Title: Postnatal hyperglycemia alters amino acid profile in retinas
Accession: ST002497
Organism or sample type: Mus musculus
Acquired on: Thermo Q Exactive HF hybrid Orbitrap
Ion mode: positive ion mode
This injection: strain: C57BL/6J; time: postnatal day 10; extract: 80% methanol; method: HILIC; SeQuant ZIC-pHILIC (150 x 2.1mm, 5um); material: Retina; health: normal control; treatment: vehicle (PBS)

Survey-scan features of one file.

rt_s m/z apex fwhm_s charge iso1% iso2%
788 176.9614 2.1e5 45 - - -
789 243.0262 4.1e5 26 1 6 -
789 283.0186 2.7e5 23 1 7 -
789 348.1399 8.2e4 15 - - -
789 306.0944 8.0e4 26 - - -
789 198.9432 4.5e4 48 - - -
792 273.0366 2.7e5 14 1 7 -
792 219.0051 1.6e5 14 1 6 -
792 389.1317 5.8e4 16 - - -
792 469.0497 3.6e4 14 - - -
793 313.0291 1.6e5 14 1 8 -
793 237.0156 1.4e5 14 1 10 -
793 291.0472 5.9e4 16 - - -
793 336.1050 3.7e4 12 - - -
793 255.0260 3.7e4 14 - - -
793 290.0632 3.6e4 15 - - -
795 308.0739 8.0e4 14 - - -
795 947.9641 4.5e4 29 - - -
796 948.4655 9.8e4 26 - - -
796 232.1401 9.8e4 21 1 10 -
796 321.0578 5.1e4 14 - - -
796 629.2072 4.0e4 16 1 25 -
798 205.0818 2.4e5 14 1 7 -
798 527.1583 2.3e5 18 - - -
798 303.0472 1.3e5 15 1 9 -
798 508.0031 1.1e5 22 - - -
798 948.2145 1.0e5 27 2 73 -
798 168.1019 9.6e4 31 - - -
798 316.0789 9.6e4 14 - - -
798 101.1078 6.0e4 25 - - -
798 343.0398 4.8e4 15 - - -
798 758.9721 4.1e4 17 - - -
798 550.2344 4.0e4 16 - - -
799 151.0753 9.3e4 31 - - -
799 262.0503 8.3e4 45 - - -
799 184.0284 3.8e4 24 - - -
799 778.1350 3.6e4 19 - - -
799 218.1245 3.6e4 14 - - -
800 948.9657 4.2e4 33 - - -
802 212.1514 4.7e4 22 - - -
802 309.0940 4.6e4 63 - - -
802 528.1619 4.0e4 22 1 20 -
802 777.8849 3.5e4 21 2 72 -
803 589.0444 1.2e5 15 1 17 -
803 198.0272 5.1e4 11 - - -
803 665.0393 3.7e4 17 - - -
803 186.0160 3.5e4 12 - - -
806 422.0357 3.3e5 15 1 9 -
806 405.0092 2.7e5 15 1 10 -
806 105.0428 6.8e4 32 - - -
806 190.1184 4.6e4 15 - - -
807 244.0789 4.5e5 18 1 7 -
807 359.0845 1.7e5 14 1 10 -
807 383.1156 1.3e5 15 1 14 -
807 233.1493 1.3e5 12 1 12 -
807 484.1165 9.8e4 14 - - -
807 618.1990 9.5e4 40 - - -
807 562.1551 6.5e4 14 1 27 -
807 219.1336 6.1e4 12 - - -
807 231.0108 3.5e4 17 - - -
809 180.0444 1.0e5 18 - - -
809 366.0961 7.7e4 10 - - -
809 706.2264 6.7e4 35 - - -
809 706.0833 6.7e4 39 - - -
809 158.0269 6.2e4 12 - - -
809 278.0212 6.0e4 12 - - -
809 212.0386 4.8e4 32 - - -
809 88.0222 4.8e4 14 - - -
810 304.1611 1.9e5 14 1 12 -
810 295.9961 1.4e5 14 - - -
810 245.0563 1.0e5 15 - - -
810 262.1394 4.9e4 14 - - -
810 323.0111 4.0e4 22 - - -
810 618.4496 3.7e4 34 - - -
811 191.0661 3.8e5 13 1 6 -
811 319.1132 5.5e4 15 - - -
814 291.1191 1.2e5 14 1 12 -
816 152.0566 1.9e5 15 - - -
816 618.0740 1.1e5 40 - - -
816 87.0923 5.0e4 51 - - -
818 386.0468 3.0e5 12 1 10 -
820 334.1240 3.4e5 12 1 14 -
820 262.9065 4.2e4 17 - - -
821 617.9488 1.3e5 39 - - -
821 290.1454 9.9e4 14 - - -
821 313.1112 5.0e4 11 - - -
822 372.5445 7.6e4 14 - - -
822 618.3246 7.4e4 35 - - -
822 744.0830 4.9e4 16 1 27 -
825 212.1512 4.7e4 26 - - -
825 402.9774 3.5e4 14 - - -
827 212.1496 4.1e4 29 - - -
828 225.0156 4.6e5 14 1 6 -
828 243.0261 3.0e5 14 1 7 -
828 127.0391 2.9e5 14 1 5 -
828 98.9847 1.6e5 18 - - -
828 337.1712 1.1e5 18 1 12 -
828 102.0554 8.2e4 17 - - -
828 207.0050 8.1e4 14 - - -
828 587.1094 7.2e4 10 1 17 -
828 123.0555 6.4e4 149 - - -
828 375.1142 6.1e4 15 - - -
828 521.0666 4.1e4 11 - - -
830 84.0450 3.5e5 15 - - -
830 277.1840 1.5e5 18 1 12 -
830 277.0173 1.5e5 17 - - -
830 408.1608 1.4e5 14 1 16 -
830 287.0867 1.4e5 11 1 10 -
830 343.0533 1.2e5 17 1 11 -
830 617.8234 1.0e5 36 - - -
830 306.0949 7.7e4 13 - - -
830 537.1324 5.7e4 10 - - -
830 140.0106 5.7e4 17 - - -
830 322.1241 5.3e4 13 - - -
830 617.6977 5.2e4 24 - - -
830 321.0663 4.7e4 15 - - -
830 260.0527 4.5e4 15 - - -
830 349.0613 4.0e4 15 - - -
830 705.7967 4.0e4 10 - - -
830 565.1277 4.0e4 10 - - -
830 149.0232 3.5e4 141 - - -
831 212.0403 3.8e4 22 - - -
833 260.0761 1.0e5 14 - - -
833 278.1005 1.0e5 12 - - -
833 214.0706 6.6e4 14 - - -
833 366.6848 6.4e4 12 2 30 -
833 295.1493 5.3e4 22 - - -
833 706.3694 5.0e4 40 - - -
833 603.1755 3.9e4 11 - - -
834 352.1167 8.6e4 15 1 19 -
834 100.1126 7.6e4 163 - - -
834 538.1677 6.9e4 14 1 22 -
834 115.1233 6.8e4 158 - - -
834 471.0846 5.8e4 15 - - -
834 320.1081 4.3e4 15 - - -
834 400.7035 3.7e4 17 - - -
835 431.1019 2.7e5 13 1 9 9
835 204.0265 7.9e4 21 - - -
835 309.1650 7.0e4 14 - - -
835 705.9401 6.8e4 33 - - -
835 488.1905 5.8e4 14 1 26 -
835 298.0522 4.3e4 12 - - -
836 187.0000 3.7e5 19 - - -
836 334.0350 1.3e5 15 - - -
836 404.0250 9.0e4 16 - - -
836 140.9946 4.5e4 22 - - -
838 243.0736 1.8e5 33 - - -
838 234.0767 1.6e5 78 - - -
838 263.0870 1.5e5 22 1 11 -
838 370.0732 8.8e4 15 - - -
838 471.0588 4.6e4 15 - - -
838 453.0838 4.1e4 18 - - -
840 104.0879 1.3e5 5 - - -
842 347.1667 4.7e4 17 - - -
843 104.1264 2.8e5 6 - - -
843 684.2556 1.5e5 34 1 32 12
844 208.9818 1.2e5 28 - - -
846 291.0817 1.3e5 14 1 12 -
846 105.1043 1.0e5 7 - - -
846 336.1395 9.4e4 12 1 13 -
846 689.2112 9.4e4 19 1 35 -
847 142.9479 3.8e5 23 - - -
847 313.0636 1.1e5 12 1 13 -
847 537.0986 8.4e4 16 2 46 -
847 249.0712 7.8e4 12 - - -
849 104.1453 5.4e4 8 - - -
849 265.0555 4.7e4 31 - - -
849 462.1937 3.6e4 14 - - -
850 262.9064 9.8e4 20 - - -
850 192.0498 9.7e4 13 - - -
850 710.6505 5.9e4 8 - - -
851 114.1280 1.3e5 27 - - -
851 621.0681 1.0e5 8 - - -
851 74.0858 7.4e4 11 - - -
851 205.1179 6.3e4 13 - - -
851 319.1607 5.8e4 16 - - -
851 300.8911 4.4e4 22 - - -
851 130.9665 4.3e4 66 - - -
853 709.7918 3.6e5 18 - - -
853 709.9350 3.2e5 22 - - -
853 621.5700 1.6e5 22 - - -
853 828.2570 1.1e5 36 - - -
853 97.9919 9.8e4 63 - - -
853 220.9249 7.4e4 22 - - -
853 240.9244 7.3e4 23 - - -
853 290.0977 6.3e4 19 - - -
853 218.9838 6.0e4 26 - - -
853 164.0666 5.0e4 62 - - -
853 183.9743 4.7e4 26 - - -
853 233.9145 3.7e4 16 - - -
854 710.2217 2.9e5 22 - - -
854 710.3649 2.0e5 18 - - -
854 827.7557 5.1e4 15 - - -
854 217.9498 3.9e4 18 - - -
857 621.4446 2.5e5 19 - - -
857 621.3191 2.4e5 27 2 38 -
857 621.1941 2.3e5 16 2 51 -
857 128.9535 1.3e5 22 - - -
858 710.0783 3.8e5 20 - - -
858 238.0375 3.1e5 12 - - -
858 828.5922 1.5e5 7 - - -
858 164.9297 1.4e5 23 - - -
858 157.0797 9.9e4 15 - - -
858 284.1964 8.3e4 51 - - -
858 74.0854 7.9e4 15 - - -
858 262.8969 5.6e4 15 - - -
858 355.0186 3.6e4 6 - - -
859 198.9430 8.3e4 20 - - -
859 260.0196 5.7e4 11 - - -
859 183.9647 4.6e4 10 - - -
859 218.1536 3.8e4 100 - - -
861 74.1087 6.8e4 22 - - -
861 621.9443 5.1e4 19 - - -
861 258.6623 4.1e4 10 - - -
862 212.9532 5.3e4 14 - - -
864 104.4019 1.1e5 10 - - -
864 243.6442 7.6e4 11 - - -
865 86.0970 6.4e4 34 - - -
865 186.9325 4.1e4 14 - - -
865 88.3557 4.1e4 24 - - -
866 190.9712 1.8e5 12 - - -
866 104.3997 1.3e5 23 - - -
866 157.0797 7.8e4 15 - - -
866 186.0159 7.1e4 16 - - -
866 226.1900 5.4e4 22 - - -
866 353.4211 4.9e4 14 - - -
866 157.0752 4.7e4 19 - - -
866 100.5292 4.6e4 19 - - -
866 192.0053 4.0e4 10 - - -
868 262.1393 2.9e5 12 - - -
868 168.9893 2.5e5 12 - - -
868 828.0916 1.9e5 5 - - -
868 827.9244 8.9e4 14 2 117 -
868 657.1231 8.0e4 13 - - -
868 484.2766 6.2e4 20 - - -
868 123.0404 5.9e4 31 - - -
868 461.6146 5.0e4 27 - - -
868 182.0840 4.9e4 28 - - -
868 170.0920 3.6e4 21 - - -
869 308.0806 2.0e5 13 2 29 -
869 590.0902 8.8e4 15 - - -
869 148.0965 8.0e4 15 - - -
869 97.0765 5.9e4 23 - - -
869 279.2456 5.2e4 15 - - -
869 88.3549 4.6e4 26 - - -
869 78.2659 4.4e4 11 - - -
869 133.8396 3.9e4 19 - - -
871 248.0762 8.5e4 11 - - -
871 628.3115 6.6e4 15 - - -
871 78.2667 3.8e4 17 - - -
871 148.1137 3.7e4 23 - - -
872 103.8140 1.7e5 17 - - -
872 710.5078 1.2e5 15 - - -
872 709.6500 1.1e5 8 1 51 -
872 353.4250 4.9e4 20 - - -
872 186.9348 4.3e4 27 - - -
873 290.1454 3.2e5 12 - - -
873 103.8159 1.4e5 23 - - -
873 733.1089 1.3e5 11 1 36 -
873 245.0766 7.4e4 10 - - -
873 904.7645 7.0e4 22 - - -
873 279.2491 5.5e4 16 - - -
874 104.1459 4.6e5 7 - - -
874 263.0870 3.5e5 13 1 11 -
874 710.0790 3.1e5 11 - - -
874 104.1189 1.9e5 27 - - -
874 104.0915 1.8e5 26 - - -
874 249.0713 1.6e5 15 - - -
874 104.0430 8.3e4 16 - - -
874 484.1167 3.8e4 16 - - -
874 904.7789 3.6e4 19 - - -
876 711.1267 1.8e5 19 1 34 -
876 755.0911 4.5e4 8 - - -
877 88.0763 2.9e5 36 - - -
877 118.0865 1.3e5 26 - - -
877 278.5720 1.3e5 15 - - -
877 116.1072 1.0e5 26 - - -
877 309.0944 5.9e4 5 - - -
878 292.0424 1.7e5 13 - - -
878 257.1525 1.4e5 12 - - -
878 556.1378 1.4e5 21 - - -
878 284.1966 6.6e4 16 - - -
880 98.9847 4.9e4 13 - - -
880 303.2163 4.4e4 8 - - -
881 104.0496 2.8e5 7 - - -
881 296.9978 7.3e4 11 - - -
881 76.0763 5.4e4 31 - - -
881 133.0801 3.5e4 113 - - -
882 104.1847 7.4e4 8 - - -
882 126.1281 4.1e4 17 - - -
882 368.0405 4.0e4 20 - - -
884 109.0762 4.3e5 32 - - -
884 338.0299 3.6e5 17 1 9 -
884 444.0313 3.2e5 16 - - -
884 257.9319 1.2e5 22 - - -
884 105.0915 9.8e4 9 - - -
884 360.0120 6.6e4 17 - - -
884 355.0564 5.3e4 14 - - -
884 97.0766 5.0e4 25 - - -
884 466.0133 4.9e4 16 - - -
884 260.0008 4.3e4 24 - - -
884 212.1503 4.2e4 39 - - -
885 367.9706 6.0e4 16 - - -
885 709.6478 5.1e4 6 - - -
888 230.9946 4.5e4 10 - - -
889 363.0151 6.4e4 13 - - -
889 478.0092 3.6e4 10 - - -
890 133.0277 3.6e5 12 - - -
890 248.0212 2.8e5 13 - - -
890 593.0037 4.0e4 10 - - -
891 252.9766 1.7e5 20 - - -
891 482.9647 4.1e4 13 - - -
893 137.9830 1.5e5 20 - - -
897 262.8874 1.8e5 24 - - -
897 183.9648 1.0e5 29 - - -
897 212.0394 3.7e4 25 - - -
898 142.9384 4.3e5 25 - - -
898 89.0715 6.6e4 29 - - -
898 264.0710 4.9e4 17 - - -
899 198.9432 4.2e4 117 - - -
902 210.0606 3.3e5 19 1 6 -
902 205.1545 2.8e5 17 - - -
902 265.1113 2.5e5 44 1 12 5
903 341.0030 1.3e5 42 - - -
903 238.0917 6.9e4 13 - - -
903 334.9652 5.6e4 13 - - -
906 206.1517 1.8e5 23 - - -
906 230.9899 8.9e4 19 - - -
907 236.9979 3.1e5 34 1 5 -
907 362.9848 1.0e5 42 - - -
907 322.9924 7.1e4 34 - - -
910 206.6533 3.9e4 26 - - -
910 256.0423 3.7e4 24 - - -
911 258.9798 5.0e4 61 - - -
913 188.1153 2.3e5 13 2 14 -
913 260.1966 1.8e5 19 1 14 -
913 375.2235 6.4e4 13 1 17 -
918 464.0814 1.5e5 12 1 12 -
920 134.1176 2.4e5 23 1 4 -
920 384.9669 3.6e4 65 - - -
922 406.1455 2.3e5 15 1 15 -
922 428.1275 3.8e4 14 - - -
924 742.2024 1.4e5 15 1 27 8
924 713.1250 3.9e4 18 - - -
925 371.6041 3.6e5 15 2 26 -
928 234.0768 2.3e5 101 - - -
928 110.0716 1.2e5 92 - - -
928 257.1526 7.8e4 44 - - -
928 764.1848 3.8e4 14 1 25 -
932 387.1395 5.8e4 29 1 23 -
935 165.0879 1.3e5 81 - - -
940 90.0919 3.6e5 39 - - -
945 306.0751 7.0e4 15 - - -
945 262.8970 3.9e4 112 - - -
946 328.0570 4.0e4 14 - - -
950 183.9745 4.2e4 105 - - -
951 301.1520 8.3e4 19 1 11 -
954 328.6951 3.6e4 24 2 31 -
957 84.0814 5.3e4 25 - - -
958 175.1018 4.2e4 12 - - -
960 250.0376 1.2e5 19 1 8 -
960 218.9839 3.9e4 113 - - -
961 598.0682 1.0e5 15 1 13 -
961 130.0863 7.3e4 22 - - -
963 603.0236 5.1e4 15 1 18 -
967 164.1280 4.1e4 26 - - -
968 203.2034 9.0e4 21 1 10 -
968 203.0990 6.8e4 11 1 12 -
969 102.0918 7.3e4 26 - - -
972 204.1474 1.3e5 21 - - -
972 220.9251 8.6e4 104 - - -
972 247.1397 3.9e4 22 - - -
972 193.0945 3.5e4 88 - - -
974 499.0796 3.8e4 14 - - -
975 142.9480 3.8e5 105 - - -
975 105.0427 7.3e4 111 - - -
981 262.9065 5.9e4 100 - - -
982 146.1651 5.8e4 88 - - -
985 164.9299 2.5e5 84 - - -
985 217.9499 4.7e4 101 - - -
986 76.0764 2.1e5 26 - - -
986 162.9289 3.8e4 79 - - -
994 164.9204 8.4e4 116 - - -
994 203.9554 4.0e4 82 - - -
996 214.6467 9.5e4 25 2 19 -
996 168.9459 9.4e4 60 - - -
996 86.0824 6.2e4 7 - - -
996 239.9317 3.7e4 85 - - -
999 186.9118 7.1e4 76 - - -
999 234.9174 4.9e4 43 - - -
999 226.9041 3.5e4 65 - - -
1000 86.0829 5.4e4 10 - - -
1003 369.2492 2.5e5 25 1 17 -
1003 202.9214 6.6e4 61 - - -
1003 242.9070 4.6e4 83 - - -
1003 144.9274 4.1e4 75 - - -
1003 140.0373 3.9e4 28 - - -
1006 185.1283 3.1e5 25 2 15 -
1007 86.0824 6.0e4 11 - - -
1007 266.1594 4.5e4 23 - - -
